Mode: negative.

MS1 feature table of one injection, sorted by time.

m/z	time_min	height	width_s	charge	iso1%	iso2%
195.807	7.91	2.2e1	6	-	-	-
178.978	7.92	9.1e0	4	-	-	-
197.810	7.92	3.2e1	6	-	-	-
177.842	7.92	7.1e0	5	-	-	-
206.978	7.92	7.1e0	4	-	-	-
123.904	7.92	6.1e0	6	-	-	-
425.110	7.93	7.1e0	2	-	-	-
136.880	7.93	6.1e0	5	-	-	-
208.839	7.93	4.3e0	7	-	-	-
127.870	7.94	2.6e1	7	-	-	-
161.867	7.94	2.0e1	8	-	-	-
173.868	7.94	9.1e0	5	-	-	-
219.841	7.94	5.1e0	4	-	-	-
168.837	7.95	2.3e1	10	-	-	-
138.877	7.95	7.7e0	4	-	-	-
206.846	7.95	4.1e0	6	-	-	-
115.915	7.96	2.0e1	5	-	-	-
378.766	7.96	4.1e0	2	-	-	-
100.934	7.97	1.6e1	6	-	-	-
164.836	7.97	1.1e1	12	-	-	-
103.921	7.97	1.8e1	11	-	-	-
183.016	7.97	1.4e1	5	-	-	-
112.990	7.97	3.0e0	5	-	-	-
172.830	7.98	2.4e1	8	-	-	-
118.906	7.98	3.0e0	4	-	-	-
159.866	7.99	1.7e1	4	-	-	-
141.865	7.99	1.5e1	4	-	-	-
104.925	7.99	3.0e0	3	-	-	-
100.928	8.00	1.1e1	4	-	-	-
563.104	8.01	1.6e1	5	-	-	-
157.863	8.01	7.5e0	9	-	-	-
169.895	8.01	7.1e0	3	-	-	-
126.880	8.01	5.1e0	5	-	-	-
122.899	8.02	6.1e0	3	-	-	-
147.897	8.02	5.1e0	7	-	-	-
165.911	8.02	4.3e0	7	-	-	-
173.865	8.02	9.7e0	5	-	-	-
134.982	8.03	1.0e1	3	-	-	-
101.938	8.03	9.3e0	5	-	-	-
143.861	8.03	6.5e0	3	-	-	-
562.090	8.04	1.7e1	5	-	-	-
180.860	8.04	1.0e1	5	-	-	-
118.991	8.04	8.6e0	9	-	-	-
123.877	8.04	5.1e0	8	-	-	-
140.872	8.04	4.1e0	5	-	-	-
172.834	8.05	3.0e1	3	-	-	-
115.919	8.05	2.1e1	4	-	-	-
197.858	8.05	9.0e0	4	-	-	-
185.880	8.05	4.1e0	5	-	-	-
197.809	8.06	3.1e1	9	-	-	-
129.874	8.06	4.1e0	4	-	-	-
206.978	8.08	9.1e0	5	-	-	-
472.092	8.08	4.1e0	3	-	-	-
125.873	8.09	4.8e1	33	-	-	-
162.838	8.09	2.9e1	11	-	-	-
100.933	8.09	1.3e1	4	-	-	-
168.842	8.11	2.4e1	4	-	-	-
174.830	8.13	1.8e1	8	-	-	-
178.979	8.13	7.1e0	7	-	-	-
599.673	8.13	3.0e0	5	-	-	-
199.808	8.14	2.2e1	5	-	-	-
164.833	8.14	1.2e1	3	-	-	-
151.880	8.14	8.1e0	3	-	-	-
104.933	8.15	3.0e0	5	-	-	-
125.875	8.16	3.0e1	6	-	-	-
127.871	8.16	2.8e1	14	-	-	-
172.831	8.17	2.9e1	6	-	-	-
101.945	8.18	6.1e0	2	-	-	-
162.987	8.19	9.2e0	5	-	-	-
155.872	8.19	6.1e0	4	-	-	-
128.877	8.19	5.0e0	6	-	-	-
146.939	8.19	1.6e1	8	-	-	-
101.932	8.19	6.1e0	3	-	-	-
160.838	8.20	2.4e1	4	-	-	-
103.922	8.20	1.3e1	3	-	-	-
114.933	8.20	1.1e1	2	-	-	-
334.785	8.20	6.1e0	4	-	-	-
123.903	8.21	8.1e0	8	-	-	-
209.835	8.21	7.1e0	6	-	-	-
128.926	8.22	5.1e0	6	-	-	-
161.860	8.23	1.4e1	6	-	-	-
564.118	8.23	4.1e0	6	-	-	-
159.862	8.24	1.5e1	3	-	-	-
136.907	8.24	9.1e0	3	-	-	-
512.249	8.24	3.0e0	3	-	-	-
207.830	8.24	7.1e0	5	-	-	-
170.835	8.25	3.3e1	7	-	-	-
168.837	8.27	2.0e1	11	-	-	-
100.930	8.28	1.8e1	3	-	-	-
183.012	8.28	1.4e1	5	-	-	-
159.870	8.28	1.4e1	5	-	-	-
103.919	8.28	1.2e1	9	-	-	-
135.899	8.28	1.1e1	3	-	-	-
129.864	8.28	8.1e0	4	-	-	-
178.870	8.28	6.1e0	5	-	-	-
162.837	8.29	2.9e1	4	-	-	-
122.897	8.29	1.0e1	4	-	-	-
163.862	8.29	7.9e0	5	-	-	-
129.929	8.29	4.1e0	3	-	-	-
161.867	8.30	1.9e1	4	-	-	-
